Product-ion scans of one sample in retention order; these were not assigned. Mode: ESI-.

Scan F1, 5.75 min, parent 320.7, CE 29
mz,intensity
299.4,100

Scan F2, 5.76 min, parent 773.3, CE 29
mz,intensity
277.2,100
513.0,8
641.6,8

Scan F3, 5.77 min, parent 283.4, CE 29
mz,intensity
265.3,90
266.2,21
283.2,100

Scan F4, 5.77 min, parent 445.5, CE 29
mz,intensity
191.0,11
295.3,5
313.4,100
314.3,19
331.2,21
332.3,5
415.5,38
416.4,12
427.5,13
428.5,5

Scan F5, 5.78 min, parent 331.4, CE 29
mz,intensity
313.3,100
314.3,22
331.2,27

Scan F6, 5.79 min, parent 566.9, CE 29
mz,intensity
265.3,8
281.1,11
282.4,10
283.4,100
295.6,6
300.3,8
308.4,41
309.6,8
310.9,8
324.4,6
331.3,7
475.3,11
477.5,21
518.6,21
533.0,10
534.0,9
534.7,16
535.8,30
548.8,6
549.7,41
550.9,9
565.4,11

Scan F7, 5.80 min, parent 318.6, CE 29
mz,intensity
135.9,9
215.9,4
233.1,7
262.2,5
273.2,5
275.1,13
285.2,100
286.4,19
287.4,9
289.6,4
297.5,23
298.5,100
299.3,24
300.2,5
302.6,5
303.3,35
318.5,41

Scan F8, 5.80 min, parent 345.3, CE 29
mz,intensity
313.4,100
314.3,20
331.2,30
332.3,9

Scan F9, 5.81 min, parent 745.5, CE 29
mz,intensity
249.2,45
255.2,59
256.3,5
277.3,100
279.3,67
280.3,10
391.2,6
415.2,20
465.2,5
483.4,6
485.0,6
489.3,17
507.4,14
513.1,9
743.8,17

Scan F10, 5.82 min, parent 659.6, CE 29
mz,intensity
483.3,28
484.4,10
541.3,29
627.0,8
627.7,100
628.7,40
629.4,76
630.4,39
641.8,31
642.8,14

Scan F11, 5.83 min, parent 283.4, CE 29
mz,intensity
211.2,3
213.4,5
239.2,22
240.3,6
247.1,5
264.4,15
265.3,73
266.3,10
267.2,4
283.2,100

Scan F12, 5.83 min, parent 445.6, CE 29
mz,intensity
191.0,12
295.3,6
313.3,100
314.2,21
331.4,20
332.4,4
415.4,39
416.4,14
427.3,14
428.4,5

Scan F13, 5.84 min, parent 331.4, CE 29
mz,intensity
313.2,100
314.2,24
331.3,29

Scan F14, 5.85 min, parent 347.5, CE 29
mz,intensity
313.7,17
314.3,100
315.2,28
332.3,32
333.3,10

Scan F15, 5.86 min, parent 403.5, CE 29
mz,intensity
148.9,11
313.2,79
314.3,17
331.3,19
332.4,4
387.3,100
388.3,32

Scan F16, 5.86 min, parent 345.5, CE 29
mz,intensity
313.4,100
314.4,20
331.3,31
332.2,8

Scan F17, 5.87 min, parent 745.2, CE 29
mz,intensity
249.3,50
277.2,100
485.1,6
513.1,10

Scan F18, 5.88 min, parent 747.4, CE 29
mz,intensity
249.2,50
250.3,4
277.1,100
278.2,10
485.1,4
513.1,8

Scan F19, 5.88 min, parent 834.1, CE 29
mz,intensity
671.7,7
699.8,32
700.7,100
701.8,52
702.7,16
742.0,27
742.8,98
743.8,50
744.7,11

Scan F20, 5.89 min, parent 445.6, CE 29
mz,intensity
191.0,13
295.3,4
313.2,100
314.3,22
331.3,20
332.4,6
415.4,40
416.3,13
427.3,14
428.4,5

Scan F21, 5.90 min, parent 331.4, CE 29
mz,intensity
313.3,100
314.3,22
331.3,28

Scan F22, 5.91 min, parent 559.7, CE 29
mz,intensity
427.3,100
428.4,36

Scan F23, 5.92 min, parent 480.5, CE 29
mz,intensity
408.4,7
409.4,100
410.5,21
424.3,74
425.3,20

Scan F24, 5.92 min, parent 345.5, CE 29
mz,intensity
313.3,100
314.2,24
331.2,31
332.2,9

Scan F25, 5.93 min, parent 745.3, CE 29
mz,intensity
249.2,46
277.2,100
485.2,6
507.3,17
513.2,9
743.7,4

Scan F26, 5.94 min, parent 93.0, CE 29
mz,intensity
58.9,1
60.0,1
73.9,1
92.8,100

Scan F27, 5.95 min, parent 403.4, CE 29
mz,intensity
148.9,11
313.3,75
314.2,17
331.4,18
332.3,4
387.3,100
388.3,30

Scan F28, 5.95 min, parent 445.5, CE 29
mz,intensity
190.9,13
295.3,5
313.2,100
314.3,23
331.4,22
332.3,5
415.3,40
416.4,14
427.4,13
428.4,5

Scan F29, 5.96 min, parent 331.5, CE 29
mz,intensity
313.4,100
314.3,21
331.3,28

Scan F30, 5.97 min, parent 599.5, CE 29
mz,intensity
523.5,5
541.4,100
581.4,76

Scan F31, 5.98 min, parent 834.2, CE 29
mz,intensity
671.6,6
699.7,35
700.8,100
701.8,43
702.8,12
741.9,24
742.8,92
743.8,45
744.7,13

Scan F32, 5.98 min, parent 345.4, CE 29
mz,intensity
313.3,100
314.3,22
331.2,29
332.3,9

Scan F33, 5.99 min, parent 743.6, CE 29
mz,intensity
279.2,7
507.4,100
508.4,16

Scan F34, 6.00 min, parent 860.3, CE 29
mz,intensity
283.2,4
419.4,9
581.5,11
698.6,9
699.6,33
711.7,4
725.6,83
726.6,14
727.7,12
728.7,7
769.7,29
771.0,7
784.6,100
798.6,5

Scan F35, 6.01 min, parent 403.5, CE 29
mz,intensity
148.8,11
313.2,80
314.2,18
331.4,18
332.4,4
387.4,100
388.3,30

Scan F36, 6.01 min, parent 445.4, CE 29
mz,intensity
191.0,12
295.3,5
313.4,100
314.4,18
331.3,20
332.4,5
415.4,39
416.4,13
427.4,14
428.5,6

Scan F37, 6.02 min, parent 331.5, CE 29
mz,intensity
313.3,100
314.3,24
331.3,29

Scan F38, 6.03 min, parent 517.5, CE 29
mz,intensity
281.1,22
385.2,74
386.4,19
427.5,100
428.5,37
517.6,4

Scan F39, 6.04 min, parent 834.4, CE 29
mz,intensity
673.3,11
699.6,58
700.7,100
701.7,45
702.7,14
742.0,24
742.8,86
743.8,47
744.8,12
758.6,15

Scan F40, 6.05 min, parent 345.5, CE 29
mz,intensity
313.4,100
314.3,19
331.3,32
332.4,8

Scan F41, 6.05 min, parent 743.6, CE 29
mz,intensity
279.3,8
505.4,76
506.5,35
507.4,100
508.3,16
741.8,6

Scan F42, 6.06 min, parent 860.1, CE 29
mz,intensity
697.6,14
698.6,12
699.5,28
711.5,5
712.6,6
725.5,91
726.6,18
727.8,28
728.8,23
737.8,9
738.7,7
769.2,7
769.9,40
770.9,14
782.9,5
784.1,12
784.7,100
797.0,17
798.5,8
822.8,5
825.0,5
827.7,5

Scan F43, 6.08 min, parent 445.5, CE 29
mz,intensity
191.0,13
295.3,5
313.3,100
314.2,22
331.3,22
332.3,5
415.4,40
416.4,13
427.5,16
428.6,4

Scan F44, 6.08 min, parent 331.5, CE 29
mz,intensity
313.3,100
314.3,24
331.3,29

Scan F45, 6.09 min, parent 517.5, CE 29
mz,intensity
384.5,6
385.3,73
386.4,21
427.4,100
428.5,38

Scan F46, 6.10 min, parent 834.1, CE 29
mz,intensity
699.7,30
700.7,100
701.7,43
702.8,12
741.9,25
742.8,96
743.8,42
744.8,14

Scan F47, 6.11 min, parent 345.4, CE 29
mz,intensity
313.3,100
314.3,23
331.3,33
332.4,8

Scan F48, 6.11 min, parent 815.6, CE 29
mz,intensity
537.4,100
538.5,20
559.4,76
560.4,19

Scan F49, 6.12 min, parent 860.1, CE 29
mz,intensity
506.4,9
575.0,8
696.9,9
697.8,12
699.5,18
711.7,7
725.7,58
726.8,22
727.8,39
729.0,14
769.1,15
770.0,28
770.9,14
782.8,8
784.5,100
785.1,5
796.2,11
797.7,5
798.7,7
818.9,4
822.5,5
841.8,4

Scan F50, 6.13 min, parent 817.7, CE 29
mz,intensity
537.3,100
538.3,61
539.4,18
559.4,53
560.3,53
561.3,40
562.3,9
815.6,8

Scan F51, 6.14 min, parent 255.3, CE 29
mz,intensity
182.9,1
210.2,1
211.2,1
236.1,2
237.1,8
238.1,3
255.2,100

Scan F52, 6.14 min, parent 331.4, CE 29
mz,intensity
313.3,100
314.3,24
331.2,29

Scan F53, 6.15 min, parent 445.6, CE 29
mz,intensity
162.0,5
177.0,11
191.0,12
295.3,5
313.3,100
314.4,20
331.4,21
332.3,4
415.5,39
416.4,14
427.4,14
428.5,5

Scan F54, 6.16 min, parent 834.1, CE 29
mz,intensity
699.7,22
700.7,100
701.7,38
702.7,13
741.7,17
742.8,91
743.8,40
744.7,12

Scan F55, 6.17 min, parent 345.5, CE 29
mz,intensity
313.3,100
314.3,23
331.2,30
332.2,9

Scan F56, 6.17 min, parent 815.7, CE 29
mz,intensity
537.3,72
538.4,20
559.4,100
560.4,25

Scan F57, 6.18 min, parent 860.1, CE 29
mz,intensity
283.4,5
599.5,4
697.7,12
699.6,32
725.6,80
726.7,19
727.9,25
728.8,13
769.6,32
770.8,17
784.5,100
796.5,7
798.5,14
803.3,7
823.0,7
835.5,9
836.6,4

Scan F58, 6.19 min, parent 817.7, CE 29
mz,intensity
537.4,72
538.4,28
539.5,10
559.2,100
560.3,48
561.3,20
562.4,5
815.6,16

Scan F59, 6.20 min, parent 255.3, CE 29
mz,intensity
211.1,1
237.1,11
238.2,2
255.2,100

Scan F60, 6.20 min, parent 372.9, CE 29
mz,intensity
331.5,7
341.3,100
355.4,7
359.4,37

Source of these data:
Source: Nicotiana tabacum
Sample: strain: White Burley; material: leaf; method: LC-MS negative ion mode, Thermo LTQ
Study: M-CMV infected Nicotiana tabacum
